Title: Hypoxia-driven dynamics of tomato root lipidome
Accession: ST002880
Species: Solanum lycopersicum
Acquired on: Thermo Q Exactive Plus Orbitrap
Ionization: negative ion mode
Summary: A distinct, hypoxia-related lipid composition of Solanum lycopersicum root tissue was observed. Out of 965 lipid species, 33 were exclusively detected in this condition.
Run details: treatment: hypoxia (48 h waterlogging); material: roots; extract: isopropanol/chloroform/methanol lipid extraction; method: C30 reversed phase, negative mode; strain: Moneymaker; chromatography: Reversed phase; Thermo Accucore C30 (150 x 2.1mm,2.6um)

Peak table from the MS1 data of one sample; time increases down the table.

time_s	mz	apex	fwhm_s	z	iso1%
468	115.9607	1.3e5	26	-	-
468	116.9691	6.9e4	18	-	-
468	613.4324	6.2e4	19	-	-
469	605.4064	2.8e5	10	1	40
469	144.9282	1.1e5	51	-	-
469	116.9314	1.0e5	48	-	-
469	159.9818	6.1e4	70	-	-
471	113.0230	2.2e5	18	-	-
473	100.9245	5.0e5	14	-	-
473	641.4274	2.3e5	22	1	47
473	440.1874	2.1e5	14	1	33
473	395.1895	1.8e5	14	1	29
473	607.3856	1.6e5	10	1	43
473	642.3473	1.1e5	8	1	54
473	482.3644	6.6e4	8	-	-
473	554.1646	5.9e4	5	-	-
473	264.1970	5.3e4	13	-	-
473	596.3574	5.2e4	8	-	-
474	132.9274	5.4e4	19	-	-
474	456.8330	5.3e4	37	-	-
476	113.0231	1.8e5	11	-	-
477	130.9278	3.9e5	13	-	-
477	216.8534	3.2e5	451	-	-
477	418.8764	1.4e5	72	-	-
477	242.9057	9.1e4	126	-	-
479	101.9400	1.8e5	147	-	-
479	115.8800	1.2e5	10	-	-
479	244.8486	1.1e5	32	-	-
479	144.8671	7.9e4	8	-	-
480	115.9151	1.4e5	32	-	-
480	210.9159	1.3e5	77	-	-
480	144.9161	9.3e4	18	-	-
480	201.8488	6.9e4	13	-	-
482	116.9237	1.1e5	16	-	-
482	112.9978	5.4e4	45	-	-
485	606.4096	9.9e4	19	1	34
487	100.9245	5.5e5	29	-	-
487	301.9040	8.5e4	42	-	-
487	144.9271	7.9e4	18	-	-
487	213.9184	5.7e4	58	-	-
489	113.0232	2.1e5	21	-	-
489	610.4091	1.2e5	10	1	33
489	415.3430	9.1e4	13	-	-
490	115.9594	1.5e5	30	1	14
490	144.9166	1.1e5	40	-	-
490	144.9783	9.6e4	37	-	-
490	116.9678	8.5e4	46	-	-
490	161.8930	6.4e4	53	-	-
490	204.8820	5.4e4	42	-	-
492	627.4481	1.1e5	19	1	54
492	116.9314	9.4e4	21	-	-
493	605.4062	2.7e5	19	-	-
493	173.9254	2.1e5	70	-	-
493	115.9154	1.8e5	30	-	-
493	158.9678	1.4e5	42	-	-
493	842.5552	9.7e4	29	1	48
493	115.9405	9.0e4	139	-	-
493	193.0376	8.7e4	136	-	-
493	116.9227	7.4e4	53	-	-
493	379.3219	5.9e4	11	-	-
495	160.8916	9.5e4	189	-	-
497	116.9237	1.2e5	14	-	-
497	217.8535	8.4e4	283	-	-
497	132.9169	5.5e4	26	-	-
498	115.9605	1.4e5	16	-	-
498	112.9883	1.2e5	21	-	-
498	144.9798	8.5e4	21	-	-
500	707.4048	1.2e5	8	1	41
500	527.3954	9.2e4	21	-	-
500	132.9273	5.7e4	29	-	-
501	580.3623	5.1e5	13	1	35
501	112.9802	1.1e5	45	-	-
501	206.8828	7.7e4	43	-	-
503	115.8792	1.4e5	26	-	-
503	111.0075	6.5e4	96	-	-
505	522.3566	4.4e5	24	1	35
505	116.9238	1.3e5	16	-	-
505	112.9809	1.2e5	29	-	-
505	127.0389	9.7e4	87	-	-
505	193.9307	7.0e4	163	-	-
508	825.4567	2.4e5	8	1	29
508	923.5064	6.2e4	14	-	-
509	100.9245	4.6e5	11	-	-
509	734.4775	1.1e5	8	1	52
509	754.5035	1.0e5	11	1	44
511	513.3796	1.8e5	16	-	-
511	744.4830	7.0e4	11	-	-
513	115.9152	1.5e5	71	-	-
513	144.9167	9.6e4	11	-	-
516	641.4636	2.3e5	10	1	44
516	840.5401	8.3e4	29	1	62
516	158.8922	5.3e4	30	-	-
517	100.9245	4.8e5	10	-	-
517	327.2906	1.7e5	11	1	19
517	115.8788	1.5e5	21	-	-
517	144.9282	1.1e5	22	-	-
517	729.1782	1.0e5	8	1	53
517	144.8660	9.3e4	45	-	-
517	401.8809	7.2e4	98	-	-
519	115.9237	1.6e5	115	-	-
